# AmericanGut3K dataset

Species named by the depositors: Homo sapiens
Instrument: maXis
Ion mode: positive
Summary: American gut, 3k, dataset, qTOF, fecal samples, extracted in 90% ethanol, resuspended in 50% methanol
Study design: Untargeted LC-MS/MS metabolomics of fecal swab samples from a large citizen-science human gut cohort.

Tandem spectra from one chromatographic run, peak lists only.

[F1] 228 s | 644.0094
644.005(1000); 268.975(102); 449.904(96); 641.510(84); 639.909(80); 371.184(74); 486.924(72); 608.926(63); 202.069(61); 369.079(59); 530.987(59); 382.995(55); 501.002(51); 522.999(51); 370.807(49); 447.989(49); 542.010(49); 575.059(47); 251.008(45); 415.990(45); 570.423(45); 602.009(45); 622.029(45); 279.144(43); 423.972(43); 537.016(43); 606.043(43); 149.122(41); 376.863(41); 493.801(41); 605.951(41); 641.009(41); 167.115(39); 402.851(39); 506.987(39); 606.529(39).

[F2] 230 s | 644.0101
644.011(1000); 600.206(154); 641.006(135); 641.529(124); 512.065(85); 623.357(85); 337.199(82); 185.098(80); 282.060(77); 333.033(74); 429.880(74); 448.952(74); 217.099(71); 380.875(71); 536.010(71); 402.915(69); 420.976(69); 449.963(69); 481.040(69); 593.033(66); 622.018(66); 356.926(63); 382.019(63); 188.875(60); 384.846(60); 519.024(60); 210.982(55); 301.179(55); 438.967(55); 583.922(55); 614.104(52); 617.949(52); 564.892(49); 451.265(47); 341.904(44); 503.091(44).

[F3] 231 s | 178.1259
178.123(1000); 119.050(379); 149.013(358); 131.001(180); 152.968(89); 92.054(78); 135.925(78); 167.023(78); 168.024(68); 74.931(57); 155.978(57); 160.948(52); 91.054(47).

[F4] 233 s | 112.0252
93.020(1000); 99.020(260); 90.007(119); 103.016(119); 90.019(91); 90.947(81).

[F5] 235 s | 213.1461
213.149(1000); 210.956(100); 192.988(85); 155.143(82); 195.122(82); 149.065(70); 207.916(70); 149.013(67); 177.113(65); 196.127(65); 89.058(59); 157.089(59); 144.002(56); 149.943(56); 125.988(53).

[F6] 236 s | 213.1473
213.147(1000); 195.122(101); 167.003(87); 158.017(69); 200.102(69); 175.081(67); 197.124(67); 167.023(65); 193.998(65); 167.056(61); 133.085(55); 186.032(53); 149.936(51); 200.049(49); 125.985(45); 115.074(42); 144.974(36).

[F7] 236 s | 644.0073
644.006(1000); 131.002(80); 160.902(76); 274.064(71); 321.018(69); 270.952(62); 192.950(60); 557.026(60); 149.010(58); 224.973(58); 257.086(58); 465.929(58); 582.448(58); 630.975(58); 438.848(56); 246.984(54); 530.901(54); 545.026(54); 343.847(51); 461.055(51); 266.844(49); 386.945(49); 602.011(49); 220.908(47); 133.005(45); 266.920(45); 376.966(45); 493.804(45); 556.908(42); 622.017(42); 442.505(40); 595.226(40); 622.986(40); 270.917(38); 617.064(38); 357.822(36).

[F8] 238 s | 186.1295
163.116(1000); 181.126(430); 127.095(143); 145.105(101); 182.128(89); 131.978(70); 146.972(64); 125.983(62); 135.943(62); 168.966(58); 90.044(56); 181.950(56); 117.980(54); 165.985(54); 138.970(52); 121.074(50); 128.953(50); 142.126(47); 79.023(43); 160.967(37); 83.084(35); 161.969(35).

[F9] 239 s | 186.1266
163.115(1000); 181.126(502); 145.102(230); 127.095(173); 75.024(151); 164.115(151); 162.995(67); 146.108(65); 181.949(62); 85.104(60); 113.960(54); 163.088(54); 149.013(52); 117.980(48); 163.942(44); 141.000(40); 183.126(38); 164.962(36).

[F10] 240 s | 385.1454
198.102(1000); 385.147(889); 214.099(290); 200.119(204); 186.107(131); 167.018(129); 124.088(107); 204.048(107); 199.106(100); 191.022(86); 227.185(84); 262.069(73); 321.096(73); 302.846(63); 312.862(63); 342.888(63); 297.084(61); 191.087(59); 197.191(59); 262.047(59); 310.010(59); 255.123(57); 179.973(54); 186.034(54); 371.242(54); 122.035(52); 164.957(52); 207.934(52); 280.977(52); 279.869(50); 173.993(48); 383.405(48); 158.065(45); 168.862(45); 339.937(43); 187.108(41).

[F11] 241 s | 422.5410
149.010(1000); 377.017(785); 167.023(670); 386.030(435); 131.001(335); 265.951(268); 376.760(258); 311.957(234); 270.943(182); 112.990(177); 123.998(172); 151.010(163); 263.953(163); 379.899(163); 377.172(158); 80.953(153); 276.063(144); 241.945(139); 130.950(134); 219.950(134); 239.049(134); 122.031(129); 148.985(129); 109.065(124); 292.930(124); 204.954(120); 393.974(115); 202.997(110); 203.966(110); 225.926(110); 256.998(110); 289.942(110).

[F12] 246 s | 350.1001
350.103(1000); 263.134(117); 188.975(107); 326.912(100); 133.101(97); 111.969(93); 232.139(90); 305.157(90); 269.934(73); 283.030(70); 164.810(67); 164.838(60); 347.985(57); 237.081(53); 304.093(53); 334.099(53).

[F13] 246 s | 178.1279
119.051(1000); 167.025(595); 120.054(228); 169.946(215); 168.961(190); 154.945(152); 107.948(146); 143.976(146); 149.013(139).

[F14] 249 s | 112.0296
93.019(1000); 112.029(962); 99.019(869); 102.027(299); 90.014(265); 75.007(99); 80.007(96); 88.951(93); 84.011(81); 97.010(81); 94.018(78); 107.014(70); 108.024(52); 80.063(47); 82.982(47).

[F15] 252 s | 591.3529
278.190(1000); 279.194(278); 233.133(145); 191.082(59); 218.110(50); 204.090(44); 178.080(43); 234.133(34); 129.069(28); 280.184(27); 179.082(27); 205.106(23); 202.079(23); 170.952(21); 192.089(21).

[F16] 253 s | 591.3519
278.191(1000); 279.195(209); 233.131(118); 191.089(82); 234.136(63); 218.110(46); 280.199(41); 193.101(34); 549.992(25); 117.072(23); 506.984(23).

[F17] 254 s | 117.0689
117.068(1000); 80.792(121).

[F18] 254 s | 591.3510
278.191(1000); 279.193(220); 233.134(167); 191.085(31); 178.081(30); 131.002(29); 192.095(24); 288.984(22); 117.071(22).

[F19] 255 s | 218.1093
218.110(1000); 203.089(823); 184.962(334); 191.012(334); 149.010(313); 195.016(271); 140.118(260); 213.945(260); 184.979(240); 158.113(219); 202.079(208); 167.022(188).

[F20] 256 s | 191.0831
191.085(1000); 178.084(103); 164.979(101); 101.059(74); 189.075(69); 167.978(67); 85.030(53); 116.960(52); 102.855(50); 132.958(48); 166.981(45); 149.931(43); 126.089(41); 165.074(40); 167.951(34); 176.062(29).

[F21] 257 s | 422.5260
167.021(1000); 377.013(897); 386.012(341); 351.959(292); 370.019(265); 361.242(260); 376.732(260); 376.115(232); 131.003(189); 231.067(189); 313.939(184); 394.310(184); 311.950(178); 378.006(178); 286.883(173); 166.979(162); 308.000(162); 90.974(151); 123.991(151); 185.954(151); 332.943(151); 169.021(146); 205.012(146); 289.932(146); 399.041(141); 132.998(135); 353.946(135); 357.980(135); 403.045(135); 81.030(124); 162.945(124); 292.934(124); 149.013(119); 158.992(119); 181.959(119); 209.944(114).

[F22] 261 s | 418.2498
418.252(1000); 358.106(263); 372.245(227); 212.905(216); 270.949(180); 398.285(175); 246.991(165); 285.175(160); 274.927(144); 374.896(139); 149.017(129); 283.060(129); 373.245(129); 390.994(124); 401.195(124); 415.978(124); 246.916(119); 257.081(119); 377.011(113); 412.921(113); 317.044(103); 397.849(103); 245.933(98); 361.087(93).

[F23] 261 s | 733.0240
622.024(1000); 167.023(563); 376.943(563); 377.026(524); 278.194(456); 363.026(427); 582.019(427); 644.023(417); 180.148(369); 359.204(369); 149.011(340); 376.757(311); 538.028(311); 358.840(301); 173.082(291); 338.012(291); 152.975(281); 271.117(272); 611.002(272); 365.020(262); 729.192(262); 180.085(252); 327.963(252); 696.032(243); 455.992(233); 478.998(233); 130.999(223); 675.014(223); 432.764(214); 650.990(214); 663.017(214); 666.423(214); 374.863(204); 399.047(194); 571.797(194); 625.045(194).

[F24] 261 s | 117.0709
117.070(1000); 115.055(202); 112.990(89); 100.073(67); 98.021(62).

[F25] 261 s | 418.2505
418.247(1000); 131.003(526); 155.070(442); 181.022(368); 243.952(368); 149.011(337); 162.071(337); 371.227(305); 123.082(295); 351.032(295); 290.910(284); 314.234(274); 132.006(263); 84.077(232); 265.939(232); 289.092(232); 318.157(232); 374.261(232); 326.926(221); 360.983(221); 374.978(221); 97.101(211); 229.922(211); 372.244(211); 267.049(200); 412.750(200); 325.064(189); 330.194(189); 147.038(179); 362.236(168); 372.003(168).

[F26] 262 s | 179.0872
179.085(1000); 119.045(276); 152.064(236); 134.000(184); 135.015(178); 120.052(138); 116.970(132); 139.072(126); 177.072(92).

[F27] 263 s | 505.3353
505.331(1000); 149.010(155); 411.237(86); 460.013(84); 480.165(84); 260.926(81); 320.852(72); 428.873(67); 451.019(67); 262.009(60); 398.826(60); 406.971(60); 154.042(57); 191.014(57); 415.962(57); 500.870(55); 320.910(53); 407.944(53); 351.218(50); 389.248(50); 502.570(50); 308.852(48); 430.244(48); 298.061(45); 344.808(43); 348.935(43); 458.189(43); 191.084(41); 327.212(41); 255.964(38); 384.107(38).

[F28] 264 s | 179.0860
179.086(1000); 176.065(97); 177.072(77); 150.051(73); 92.060(68); 162.985(55); 161.943(53); 149.010(49); 91.050(46).

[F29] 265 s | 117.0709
115.052(1000); 117.070(961); 93.000(493); 98.975(403).

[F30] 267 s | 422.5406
149.009(1000); 377.021(556); 167.024(462); 168.024(278); 131.003(247); 386.011(175); 247.938(170); 98.975(152); 189.963(148); 321.838(148); 116.986(144); 288.866(144); 278.180(135); 311.945(130); 329.952(130); 349.950(130); 113.965(126); 198.027(121); 224.982(121); 373.757(121); 377.144(121); 394.971(121); 274.937(117); 86.975(112); 212.916(112); 230.989(108); 269.996(108); 118.999(103); 376.824(103); 223.047(94); 224.919(94); 257.140(94); 327.962(94); 313.945(90).

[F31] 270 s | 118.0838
118.086(1000); 107.022(46); 94.942(30).

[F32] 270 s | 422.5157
131.000(1000); 377.018(870); 149.012(442); 420.279(442); 416.965(406); 376.722(355); 312.865(297); 395.966(297); 247.946(254); 137.011(246); 209.969(246); 287.948(246); 245.943(232); 257.024(232); 367.019(225); 167.024(217); 184.956(217); 229.919(217); 376.450(217); 227.985(210); 169.091(203); 226.042(203); 316.937(203); 304.036(196); 334.190(196); 401.032(196); 417.968(196); 288.933(188); 348.010(188); 351.093(188); 397.021(188); 285.067(181); 132.933(174); 263.927(174); 309.951(167); 386.786(167).

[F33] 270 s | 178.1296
119.049(1000); 167.021(480); 111.883(327); 116.004(276); 166.061(235); 119.028(224).

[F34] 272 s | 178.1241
178.124(1000); 119.050(298); 149.012(191); 131.002(77); 86.975(72); 102.970(72); 155.023(72); 128.949(66); 169.028(47); 167.024(44).

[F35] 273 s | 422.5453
377.018(1000); 167.024(494); 149.013(471); 386.017(249); 131.002(214); 377.176(158); 223.046(137); 379.338(137); 415.974(137); 169.022(129); 378.181(120); 238.116(117); 247.934(114); 369.045(108); 338.010(102); 269.938(99); 349.972(96); 413.984(96); 98.974(88); 313.196(88); 204.974(85); 271.972(85); 385.473(85); 229.923(82); 393.976(82); 330.059(79); 388.161(79); 101.993(76); 261.100(76); 305.031(76); 376.858(73); 227.916(70); 263.943(70); 340.709(70).

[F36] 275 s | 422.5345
167.022(1000); 149.012(577); 377.022(548); 413.976(327); 124.087(280); 112.989(268); 164.981(226); 223.100(226); 116.982(220); 205.959(214); 379.399(214); 168.003(185); 288.927(179); 130.995(161); 272.931(161); 332.942(161); 375.951(161); 132.999(155); 134.999(155); 172.961(155); 290.890(155); 293.894(155); 376.435(143); 385.317(143); 247.932(137); 227.201(131); 277.074(131); 293.167(131); 351.965(131); 376.944(131); 415.969(131); 227.926(125); 232.135(125); 151.007(119); 245.939(119).

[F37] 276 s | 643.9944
589.242(1000); 477.074(741); 149.014(704); 446.462(685); 311.297(648); 401.078(556); 600.984(519); 640.984(519); 93.054(500); 294.871(482); 427.119(463); 578.960(463); 582.030(463); 625.009(463); 315.989(445); 641.019(445); 641.485(445); 311.130(426); 416.889(426); 442.867(426); 151.011(408); 234.900(408); 519.012(408); 277.018(389); 130.154(371); 225.981(352); 273.038(352); 324.874(352); 579.985(352); 292.010(334); 526.240(334); 600.949(334); 641.356(334); 295.006(315); 573.036(315); 250.934(296).

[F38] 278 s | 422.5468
377.020(1000); 149.012(747); 247.931(399); 100.993(247); 374.920(247); 331.951(240); 353.961(234); 265.948(215); 383.116(203); 413.983(184); 207.883(177); 333.957(177); 281.063(171); 359.975(171); 410.988(171); 334.957(165); 367.004(165); 379.744(165); 254.928(158); 397.023(158); 168.001(152); 231.904(152); 310.011(152); 389.017(152); 402.085(152); 117.068(146); 167.024(146); 351.955(146); 385.006(146); 386.025(146); 227.201(139); 354.909(139); 322.105(133); 130.995(127); 151.015(127); 381.817(127).

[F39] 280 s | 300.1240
268.096(1000); 184.114(181); 269.099(145); 212.106(107); 286.103(103); 300.122(45); 270.100(32); 185.115(31); 182.094(23); 267.069(23); 219.124(22); 138.961(20).

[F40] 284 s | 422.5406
149.010(1000); 377.022(662); 131.003(357); 167.023(194); 212.012(194); 112.992(190); 393.970(160); 107.909(152); 403.810(148); 386.043(145); 288.984(133); 376.856(133); 269.070(125); 376.402(122); 384.110(122); 224.957(114); 330.037(110); 294.945(106); 240.932(103); 375.905(99); 395.970(99); 371.963(91); 289.936(87); 306.099(87); 318.726(87); 377.176(87); 223.027(80); 242.930(80); 243.920(80); 413.979(80); 189.093(76); 333.942(76); 343.139(76); 350.946(76); 245.939(72); 280.924(72).
